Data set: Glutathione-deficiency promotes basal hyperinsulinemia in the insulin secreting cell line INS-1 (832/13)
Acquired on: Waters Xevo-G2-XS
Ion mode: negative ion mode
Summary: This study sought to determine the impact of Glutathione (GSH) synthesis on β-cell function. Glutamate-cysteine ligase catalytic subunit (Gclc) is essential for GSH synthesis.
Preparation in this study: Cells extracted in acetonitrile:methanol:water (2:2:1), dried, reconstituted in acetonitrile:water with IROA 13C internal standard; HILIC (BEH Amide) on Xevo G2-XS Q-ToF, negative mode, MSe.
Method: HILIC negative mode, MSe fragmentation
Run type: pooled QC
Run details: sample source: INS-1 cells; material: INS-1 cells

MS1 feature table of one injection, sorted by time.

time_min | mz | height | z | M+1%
2.48 | 194.938 | 4.6e3 | - | -
2.48 | 919.641 | 4.4e3 | - | -
2.48 | 514.324 | 3.4e3 | - | -
2.48 | 663.570 | 3.4e3 | - | -
2.48 | 218.006 | 3.0e3 | - | -
2.48 | 263.076 | 2.9e3 | - | -
2.48 | 218.975 | 2.8e3 | - | -
2.50 | 107.036 | 4.3e4 | - | -
2.50 | 156.027 | 9.8e3 | - | -
2.50 | 893.625 | 9.1e3 | - | -
2.50 | 92.024 | 8.0e3 | - | -
2.50 | 891.608 | 4.3e3 | - | -
2.50 | 883.539 | 4.1e3 | - | -
2.50 | 915.609 | 3.7e3 | - | -
2.50 | 129.055 | 3.4e3 | - | -
2.50 | 162.960 | 3.2e3 | - | -
2.50 | 916.597 | 3.1e3 | - | -
2.50 | 212.938 | 2.9e3 | - | -
2.50 | 133.039 | 2.8e3 | - | -
2.50 | 229.023 | 2.5e3 | - | -
2.52 | 134.314 | 4.5e4 | - | -
2.52 | 238.989 | 6.9e3 | - | -
2.52 | 276.062 | 5.0e3 | - | -
2.52 | 505.345 | 4.3e3 | - | -
2.52 | 204.971 | 3.0e3 | - | -
2.55 | 252.091 | 4.4e4 | - | -
2.55 | 209.046 | 2.1e4 | - | -
2.55 | 773.580 | 2.1e4 | - | -
2.55 | 251.088 | 1.8e4 | - | -
2.55 | 325.064 | 1.2e4 | - | -
2.55 | 111.019 | 1.2e4 | - | -
2.55 | 222.974 | 8.7e3 | - | -
2.55 | 834.599 | 7.8e3 | - | -
2.55 | 200.056 | 7.3e3 | - | -
2.55 | 668.506 | 6.8e3 | - | -
2.55 | 334.094 | 5.9e3 | - | -
2.55 | 299.222 | 4.9e3 | - | -
2.55 | 260.069 | 4.3e3 | - | -
2.55 | 943.631 | 3.4e3 | - | -
2.55 | 318.994 | 3.3e3 | - | -
